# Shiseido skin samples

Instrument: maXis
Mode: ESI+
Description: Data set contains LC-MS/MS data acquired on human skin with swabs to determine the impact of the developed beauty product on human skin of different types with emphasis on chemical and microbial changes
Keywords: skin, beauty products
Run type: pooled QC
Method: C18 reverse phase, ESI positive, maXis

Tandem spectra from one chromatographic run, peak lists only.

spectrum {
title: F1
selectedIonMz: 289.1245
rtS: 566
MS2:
289.1212=100.00
223.9073=30.83
203.9208=26.61
287.1414=25.00
200.9241=19.48
219.1311=17.53
272.9738=17.53
242.8445=6.17
89.9792=3.57
}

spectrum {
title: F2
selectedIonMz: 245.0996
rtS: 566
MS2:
245.1013=100.00
151.0867=11.58
243.1553=9.55
175.9579=8.11
174.1022=7.81
202.0599=7.09
189.0984=5.50
185.9870=2.60
209.8668=1.88
}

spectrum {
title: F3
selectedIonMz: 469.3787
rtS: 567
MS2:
469.3794=100.00
287.1824=13.92
442.7979=12.61
422.7930=11.05
262.8691=10.93
172.1132=10.27
366.1125=9.75
421.7159=9.63
420.7816=8.58
452.7793=8.19
308.8110=7.03
400.9649=6.50
467.3739=5.07
400.8147=4.16
399.1801=3.51
166.0254=2.47
367.1930=2.47
283.2287=2.08
}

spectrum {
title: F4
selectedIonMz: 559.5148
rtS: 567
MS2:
559.5203=100.00
284.8794=16.61
399.9044=14.69
400.8464=14.39
330.8803=13.50
460.8035=13.35
432.8029=12.76
226.9598=12.16
309.9059=11.43
398.8969=11.13
502.4146=10.68
279.8951=10.24
424.7994=10.24
322.8654=10.09
323.1591=9.79
521.7849=9.79
158.9677=9.50
390.8588=9.50
299.0048=9.05
308.9102=9.05
226.9047=8.46
271.2828=8.46
422.8118=8.46
468.8241=8.31
352.8024=7.71
257.1354=6.08
405.8126=5.79
466.8539=5.34
554.0176=4.45
292.2177=4.30
420.8482=4.15
153.0369=2.67
}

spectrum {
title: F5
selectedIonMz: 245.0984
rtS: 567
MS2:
245.0979=100.00
90.9745=20.47
204.0760=15.11
158.9635=14.32
202.1276=12.32
}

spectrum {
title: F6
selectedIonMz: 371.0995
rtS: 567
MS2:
355.0729=100.00
369.3051=88.53
285.0184=53.76
356.0689=36.87
82.9457=23.27
234.9899=20.54
235.0343=20.24
357.0829=18.13
286.9052=16.31
273.2279=12.08
129.9728=5.44
}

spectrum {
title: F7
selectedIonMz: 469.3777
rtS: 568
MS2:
469.3784=100.00
287.1711=31.35
304.9803=13.70
422.7785=9.48
422.8014=8.83
452.9455=8.83
288.1882=8.56
420.8239=7.51
424.7806=6.59
268.0263=2.50
263.0857=2.37
420.7626=2.24
}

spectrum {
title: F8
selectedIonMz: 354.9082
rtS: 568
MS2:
103.0742=100.00
222.9070=63.45
226.9557=34.61
308.8971=32.20
338.8707=31.73
240.9182=30.28
300.8897=26.45
339.8899=23.08
278.9027=20.67
241.9214=15.39
308.2978=5.29
}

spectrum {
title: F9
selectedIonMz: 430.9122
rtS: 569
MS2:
226.9569=100.00
294.9505=40.18
83.0848=32.60
429.2761=32.15
368.9196=30.82
90.9869=30.35
394.1411=20.99
176.9761=20.54
300.8836=15.18
280.2253=10.72
429.3344=10.27
280.3419=8.48
282.8723=7.59
}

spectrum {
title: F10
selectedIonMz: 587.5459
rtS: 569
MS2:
587.5482=100.00
217.0097=11.08
548.9781=8.91
571.4714=8.70
584.4840=8.15
521.7859=7.93
577.4220=7.82
381.7800=7.07
397.3813=7.07
470.7838=6.96
540.7928=6.96
282.8651=6.63
362.8591=6.41
572.5035=6.20
427.8415=6.09
417.2393=5.87
538.8105=5.65
326.8763=5.54
585.5601=5.11
466.9485=4.35
538.7620=4.24
526.8245=4.13
281.0218=3.59
479.8088=3.59
585.5977=3.15
468.0647=1.96
}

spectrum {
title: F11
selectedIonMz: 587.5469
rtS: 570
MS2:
587.5450=100.00
544.7090=12.45
462.7355=9.25
101.0986=9.15
540.7890=8.77
322.8659=8.59
300.9003=8.49
585.4489=8.49
316.8731=8.30
498.8307=6.79
521.7360=6.79
341.8465=6.13
518.3632=5.94
480.7470=5.76
344.9038=5.57
522.7228=5.38
585.5095=5.19
585.5468=4.90
412.8446=4.81
283.2605=4.72
523.4639=4.62
585.1033=4.53
485.0409=4.15
540.9396=3.59
500.8001=3.40
535.8043=2.64
194.8326=1.79
364.8003=1.70
}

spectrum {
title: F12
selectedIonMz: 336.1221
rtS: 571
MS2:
336.1209=100.00
278.9143=14.61
191.0335=9.32
333.1750=5.04
242.2160=4.79
}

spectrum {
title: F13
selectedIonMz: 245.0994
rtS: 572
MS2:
245.0994=100.00
199.9901=16.78
}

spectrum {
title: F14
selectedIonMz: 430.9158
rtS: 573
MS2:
226.9547=100.00
368.8740=69.64
294.9481=68.77
214.9841=67.86
300.8839=65.20
306.1615=62.50
322.8710=58.93
196.9933=58.06
271.1456=58.06
294.9160=54.48
369.1320=29.46
}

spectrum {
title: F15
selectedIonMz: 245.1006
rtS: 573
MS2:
245.1020=100.00
124.0860=50.24
173.0195=4.46
241.1336=4.46
}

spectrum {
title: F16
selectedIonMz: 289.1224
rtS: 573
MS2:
289.1257=100.00
184.8858=13.72
249.1821=10.53
}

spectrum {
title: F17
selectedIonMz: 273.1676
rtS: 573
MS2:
273.1674=100.00
140.1384=16.05
271.1918=13.17
228.9706=12.35
230.8743=3.91
}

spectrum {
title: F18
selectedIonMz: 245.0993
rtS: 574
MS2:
245.0970=100.00
203.0580=18.60
218.0971=18.35
189.1064=15.25
173.0944=14.21
176.0664=13.70
185.9984=6.98
119.9829=4.91
}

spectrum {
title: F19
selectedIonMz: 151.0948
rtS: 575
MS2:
82.9447=100.00
122.0801=71.22
}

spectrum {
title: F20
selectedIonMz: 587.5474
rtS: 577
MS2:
585.4440=100.00
240.8820=76.62
441.2721=72.54
508.7079=59.65
388.8718=57.26
249.9523=56.44
408.7526=54.02
302.8425=53.21
404.7983=53.21
453.7947=47.58
422.7374=45.16
544.9379=44.34
521.8859=42.74
304.8044=41.11
462.9128=35.48
585.3500=35.48
480.6817=29.04
520.8156=27.41
584.4287=26.60
480.9383=14.52
}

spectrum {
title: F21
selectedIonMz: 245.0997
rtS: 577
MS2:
124.0691=100.00
186.9812=96.39
139.9223=22.89
186.1021=19.27
}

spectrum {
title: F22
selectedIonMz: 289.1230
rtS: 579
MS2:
269.0902=100.00
242.8487=95.35
244.7714=90.65
287.1942=86.04
158.9174=81.39
219.8588=66.24
215.0804=20.93
287.0844=19.77
}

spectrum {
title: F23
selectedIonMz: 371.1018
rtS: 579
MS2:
354.9633=100.00
369.1894=29.69
157.0450=26.90
355.9655=26.39
256.8712=25.12
280.9715=24.37
239.0835=24.11
174.9788=19.03
356.9673=18.02
355.1715=17.52
284.9277=16.49
329.0900=16.49
248.9118=15.99
168.9814=15.73
303.9275=15.48
302.9297=15.23
91.0290=14.72
268.8908=14.47
269.8961=12.44
286.9185=12.44
369.0696=12.44
298.9729=8.37
288.2252=4.06
}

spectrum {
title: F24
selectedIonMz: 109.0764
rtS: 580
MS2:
93.0169=100.00
}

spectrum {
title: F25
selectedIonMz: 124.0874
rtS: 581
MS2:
83.0332=100.00
}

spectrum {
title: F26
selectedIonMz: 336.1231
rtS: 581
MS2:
201.0152=100.00
157.0392=93.96
275.0766=73.51
}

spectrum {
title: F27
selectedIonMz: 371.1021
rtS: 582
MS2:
354.9626=100.00
369.1860=64.65
250.8905=53.56
284.9268=39.31
75.0210=30.08
233.0145=27.17
298.9683=25.85
174.9812=25.34
355.9637=24.54
216.0127=21.37
266.9207=19.26
324.7060=17.94
302.9080=16.88
356.0017=14.77
340.2321=14.51
356.9639=13.20
270.8827=12.14
216.8548=5.54
119.0723=5.01
241.8980=5.01
249.1755=5.01
}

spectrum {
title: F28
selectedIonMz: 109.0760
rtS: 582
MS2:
97.4822=100.00
}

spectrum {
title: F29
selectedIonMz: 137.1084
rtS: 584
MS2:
137.0637=100.00
}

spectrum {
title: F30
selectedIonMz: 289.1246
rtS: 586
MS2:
242.8445=100.00
227.0728=60.62
203.8516=51.94
218.8813=43.28
287.0588=42.34
287.0833=30.77
}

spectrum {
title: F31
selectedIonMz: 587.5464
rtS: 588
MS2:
314.9245=100.00
584.2271=92.22
352.8020=85.55
376.7856=77.77
107.9330=74.47
462.7611=68.93
585.3831=67.81
568.5892=46.67
542.6351=44.46
402.6756=21.11
}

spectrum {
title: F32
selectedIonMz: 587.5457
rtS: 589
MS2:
304.7652=100.00
419.8616=51.51
402.7141=42.43
416.8234=40.58
384.7164=38.78
391.8622=38.78
472.8498=38.78
519.6136=38.17
360.7088=37.57
362.7427=30.91
585.3669=9.70
}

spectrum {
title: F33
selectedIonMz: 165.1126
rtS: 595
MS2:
125.1068=100.00
124.0886=87.37
149.0679=87.37
137.9653=79.32
}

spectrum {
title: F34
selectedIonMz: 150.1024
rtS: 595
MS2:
150.0986=100.00
117.0575=51.95
109.0853=38.72
}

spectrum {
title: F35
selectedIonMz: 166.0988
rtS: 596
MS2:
166.0999=100.00
125.0828=39.77
124.0904=31.96
123.0904=14.83
148.0869=12.92
108.0845=11.64
149.0817=11.51
81.0688=11.00
107.0630=11.00
}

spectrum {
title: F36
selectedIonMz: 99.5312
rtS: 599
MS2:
88.0231=100.00
97.0286=60.40
79.0183=14.71
87.0044=5.83
91.0255=3.85
96.0094=3.44
}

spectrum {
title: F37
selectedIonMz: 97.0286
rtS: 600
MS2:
88.0220=100.00
90.0736=19.81
}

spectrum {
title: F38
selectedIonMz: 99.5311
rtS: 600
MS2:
88.0232=100.00
79.0179=43.55
97.0289=42.85
87.0036=13.22
91.0277=5.71
89.0232=3.21
97.0064=2.70
80.0163=2.26
}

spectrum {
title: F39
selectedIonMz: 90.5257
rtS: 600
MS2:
88.0237=100.00
79.0200=15.88
88.0030=11.76
88.0930=2.30
}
